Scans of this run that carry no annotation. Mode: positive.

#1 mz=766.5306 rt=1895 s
89.0640(3)
133.0893(6)
177.1078(5)
235.1282(5)
247.1999(6)
291.2367(8)
749.4776(9)
749.5147(17)
749.5417(4)
766.5279(100)

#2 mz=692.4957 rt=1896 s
55.0591(9)
101.0623(6)
147.1016(78)
149.0952(29)
165.0952(23)
305.2483(16)
414.2951(12)
675.4438(62)
675.4835(100)

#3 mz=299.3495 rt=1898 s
73.0494(4)
74.1015(4)
81.0693(4)
191.0055(4)
249.9767(3)
250.9905(12)
267.0069(3)
267.0248(7)
283.0487(24)
299.3497(100)

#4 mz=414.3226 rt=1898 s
165.0919(99)
271.1699(32)
301.1440(33)
302.1268(100)
397.2998(76)

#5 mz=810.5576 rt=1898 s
87.0467(6)
147.0798(4)
247.2023(30)
793.5079(9)
793.5286(100)

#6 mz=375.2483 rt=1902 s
73.0469(8)
269.0036(5)
271.0060(21)
375.2471(100)

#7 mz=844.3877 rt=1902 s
69.0349(44)
155.0665(40)
241.1060(98)
259.1200(54)
327.1344(51)
327.1457(74)
345.1469(63)
431.2113(47)
517.2449(51)
844.3855(100)

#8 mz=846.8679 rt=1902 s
69.0334(23)
155.0692(8)
195.0652(9)
259.1155(4)
281.0903(22)
367.1340(34)
539.1857(10)
539.2184(25)
625.2501(16)
846.8618(100)

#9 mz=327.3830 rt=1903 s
98.9855(100)
151.0566(20)
152.0627(64)
153.0662(45)
168.0557(41)
171.0784(45)
174.9948(38)
215.0230(60)
227.0777(20)
327.3799(24)

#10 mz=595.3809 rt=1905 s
595.3252(6)
595.3514(12)
595.3854(100)
595.4125(11)
595.4337(4)

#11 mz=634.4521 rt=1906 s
133.0840(8)
177.1087(5)
247.2043(17)
291.2286(12)
335.2582(11)
491.2926(10)
573.3857(4)
617.4139(37)
617.4379(8)
634.4459(100)

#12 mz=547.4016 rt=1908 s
133.0880(11)
193.0123(14)
248.2092(10)
291.2209(9)
305.1293(9)
305.1451(9)
403.2250(10)
404.2437(8)
530.3707(100)
547.4064(43)

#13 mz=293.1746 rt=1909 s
65.0404(4)
91.0573(11)
93.0318(8)
149.0213(100)
201.0436(6)

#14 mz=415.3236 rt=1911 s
57.0726(3)
119.0854(100)
272.1480(53)
295.1984(43)

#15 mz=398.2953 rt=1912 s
72.0828(75)
126.9834(100)
149.0254(36)

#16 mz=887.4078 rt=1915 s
69.0352(22)
155.0723(100)
241.0996(82)
327.1288(48)
413.1735(71)
517.2347(80)

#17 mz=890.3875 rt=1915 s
69.0346(5)
155.0721(100)
173.0855(22)
241.1015(10)
260.1215(21)
281.0901(11)
367.1526(6)
539.1933(46)
625.2494(25)
881.8947(19)

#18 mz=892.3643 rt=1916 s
281.0820(4)
281.1045(5)
367.1259(4)
453.1588(14)
539.2200(2)
892.3622(100)

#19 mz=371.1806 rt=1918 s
73.0485(28)
129.0534(8)
222.9343(6)
248.9890(15)
250.9666(43)
265.0198(12)
266.9983(100)
268.9803(6)
281.0518(18)
355.0712(38)

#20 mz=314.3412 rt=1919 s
73.0484(7)
168.8703(12)
248.9889(13)
279.2353(7)
281.0429(8)
281.0503(9)
281.0589(7)
296.3186(7)
296.3410(5)
314.3405(100)

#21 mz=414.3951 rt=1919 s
89.0549(13)
121.0648(21)
165.0940(27)
185.1517(35)
209.1123(46)
256.2673(62)
271.1559(100)
397.2910(19)
397.2995(23)
414.3990(55)

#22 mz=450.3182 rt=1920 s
149.0202(7)
173.1376(15)
358.2969(10)
358.3131(63)
404.2979(100)
404.3263(22)

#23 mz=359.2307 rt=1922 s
134.9786(38)
139.0551(26)
341.3054(80)
341.3695(100)

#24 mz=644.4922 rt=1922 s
89.0610(14)
131.0744(2)
133.0838(10)
133.0921(2)
177.1113(8)
239.1468(2)
459.2809(64)
627.4763(8)
644.4955(100)

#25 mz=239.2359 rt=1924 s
56.9660(20)
79.0564(13)
89.0625(16)
95.0889(17)
105.0737(15)
123.1147(11)
156.8897(100)
175.1171(13)
195.0779(14)
196.9500(10)

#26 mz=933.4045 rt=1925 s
155.0699(41)
241.0964(21)
345.1510(27)
346.1547(10)
539.1984(16)
797.3357(16)
883.3393(12)
884.3168(25)
924.8729(17)
933.3919(100)

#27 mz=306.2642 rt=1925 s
57.0759(20)
110.9762(9)
145.1122(4)
171.1367(100)
213.2468(15)

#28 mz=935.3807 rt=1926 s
195.0621(5)
281.0926(3)
281.1080(1)
367.1279(13)
367.1502(2)
453.1582(7)
453.1783(2)
797.2886(15)
935.3758(100)

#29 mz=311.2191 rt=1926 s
73.0487(4)
93.0733(3)
149.1141(2)
191.0022(8)
207.0215(2)
207.0371(12)
209.1187(4)
221.0875(13)
293.2071(3)
311.2161(100)

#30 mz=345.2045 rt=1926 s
69.0705(6)
230.1091(9)
295.0264(4)
313.0361(11)
328.0845(3)
345.1998(100)

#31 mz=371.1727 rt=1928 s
73.0486(29)
129.0535(7)
178.9670(5)
207.0331(6)
248.9876(16)
250.9692(38)
265.0304(13)
266.9976(100)
281.0480(20)
355.0714(33)

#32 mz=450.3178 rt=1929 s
358.3099(37)
404.2800(2)
404.3014(17)
404.3239(21)
450.3133(100)

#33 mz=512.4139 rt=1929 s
89.0614(22)
133.0826(16)
133.0908(8)
177.1118(11)
283.1779(14)
326.1538(6)
327.2020(100)
495.3714(6)
512.4158(36)

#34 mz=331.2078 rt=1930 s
80.9670(23)
98.9858(100)
100.9927(13)
241.0533(78)
313.0260(67)

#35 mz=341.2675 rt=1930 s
91.0544(28)
152.0601(85)
165.0655(32)
165.0733(57)
167.0875(13)
168.0608(19)
226.0766(33)
228.0936(52)
229.0359(52)
341.2639(100)

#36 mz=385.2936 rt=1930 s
215.8948(2)
324.3220(23)
385.2882(100)

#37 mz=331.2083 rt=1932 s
80.9768(6)
98.9852(67)
139.0583(16)
176.9962(7)
239.2328(8)
267.0312(13)
313.0257(33)
313.3472(6)
315.1860(6)
331.2036(100)

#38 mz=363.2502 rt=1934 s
117.0025(19)
160.9911(28)
195.1174(24)
217.0533(74)
251.0486(42)
261.0409(53)
261.0557(49)
279.0529(33)
345.3008(24)
363.2548(100)

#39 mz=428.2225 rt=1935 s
267.1619(38)
271.1581(12)
319.3020(40)
336.3178(41)
366.1912(95)
367.1988(14)
368.1960(100)

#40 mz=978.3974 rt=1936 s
281.1052(3)
367.1349(10)
425.2271(2)
539.2220(4)
625.2318(14)
711.2773(12)
883.3466(2)
978.4006(100)

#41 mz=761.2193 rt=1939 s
281.0481(3)
281.0599(7)
282.0450(7)
355.0696(11)
357.0842(15)
504.1031(9)
761.2254(100)

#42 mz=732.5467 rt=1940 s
89.0630(9)
133.0862(7)
177.1198(4)
221.1398(8)
257.2530(10)
301.2763(7)
715.4927(5)
715.5125(20)
715.5351(14)
732.5404(100)

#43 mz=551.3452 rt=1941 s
79.0548(22)
104.0665(37)
105.0671(100)

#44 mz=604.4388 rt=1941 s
71.0885(4)
85.1091(2)
89.0610(2)
165.0927(8)
261.2134(2)
261.2248(4)
305.2599(21)
447.2455(5)
587.4274(49)
604.4474(100)

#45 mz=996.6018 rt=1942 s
133.0905(22)
979.6019(100)

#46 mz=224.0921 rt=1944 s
73.0475(6)
112.9309(6)
115.0050(6)
137.9615(19)
160.9519(7)
165.9804(7)
191.0105(12)
192.0000(77)
207.0281(6)
208.0327(100)

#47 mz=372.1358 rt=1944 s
73.0488(38)
74.0480(24)
249.9851(24)
250.9649(45)
251.9682(33)
266.0151(30)
267.0033(23)
267.9989(100)
282.0540(26)
356.0646(24)

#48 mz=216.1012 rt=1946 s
55.0575(9)
69.0399(2)
70.0663(29)
71.0490(18)
77.0357(3)
81.0351(3)
126.0882(3)
126.0929(15)
142.0861(11)
198.1100(100)

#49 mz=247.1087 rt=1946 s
79.0591(3)
91.0571(10)
124.0871(100)
165.1071(19)
202.0520(21)
247.1068(17)

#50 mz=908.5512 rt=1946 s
147.0825(6)
225.1196(2)
329.2014(4)
891.4986(24)
891.5197(21)
908.5544(100)

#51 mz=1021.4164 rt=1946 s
367.1356(5)
453.1531(12)
711.3171(15)
1021.4017(100)

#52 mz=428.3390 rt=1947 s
57.0715(6)
85.0998(5)
88.0873(10)
199.1730(68)
227.2009(100)
228.2320(60)
256.2625(81)
256.2757(17)
271.1541(13)
274.2783(20)

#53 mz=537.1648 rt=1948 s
147.0656(19)
281.0482(71)
282.0553(100)
326.9789(24)
327.9651(35)
341.0175(25)
416.0189(48)
504.0870(19)
504.1219(15)
520.1486(30)

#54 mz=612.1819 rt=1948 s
73.0481(27)
147.0604(20)
207.0254(24)
266.9965(27)
281.0395(28)
355.0721(35)
356.0713(45)
357.0678(86)
402.9821(23)
612.1833(100)

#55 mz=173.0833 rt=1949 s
55.0340(14)
71.0612(42)
72.9366(13)
76.0237(48)
88.0165(11)
90.9083(25)
103.0344(60)
129.0376(9)
158.0679(24)
173.0821(100)

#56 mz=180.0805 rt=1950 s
65.0354(16)
79.0571(24)
91.0564(13)
95.0586(13)
108.0428(28)
117.0644(22)
118.0582(15)
152.0613(75)
178.0605(9)
180.0786(100)

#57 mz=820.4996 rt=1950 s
89.0607(11)
105.0720(15)
177.1104(16)
251.1465(12)
329.1894(21)
477.2762(32)
595.3524(47)
699.4266(31)
803.4807(84)
820.4882(100)

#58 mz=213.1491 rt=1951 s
129.0743(16)
135.0896(17)
167.0665(14)
179.0589(24)
184.0771(10)
184.0905(10)
195.0912(15)
196.0883(100)
197.0921(63)
211.0968(52)

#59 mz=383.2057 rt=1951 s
95.0895(4)
123.8918(5)
133.1040(10)
383.2057(100)

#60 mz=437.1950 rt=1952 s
210.1789(3)
437.1967(100)

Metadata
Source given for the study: vinegar
MS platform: Agilent 5977B,  TripleTOF5600
Sample: material: commercial vinegar
Study: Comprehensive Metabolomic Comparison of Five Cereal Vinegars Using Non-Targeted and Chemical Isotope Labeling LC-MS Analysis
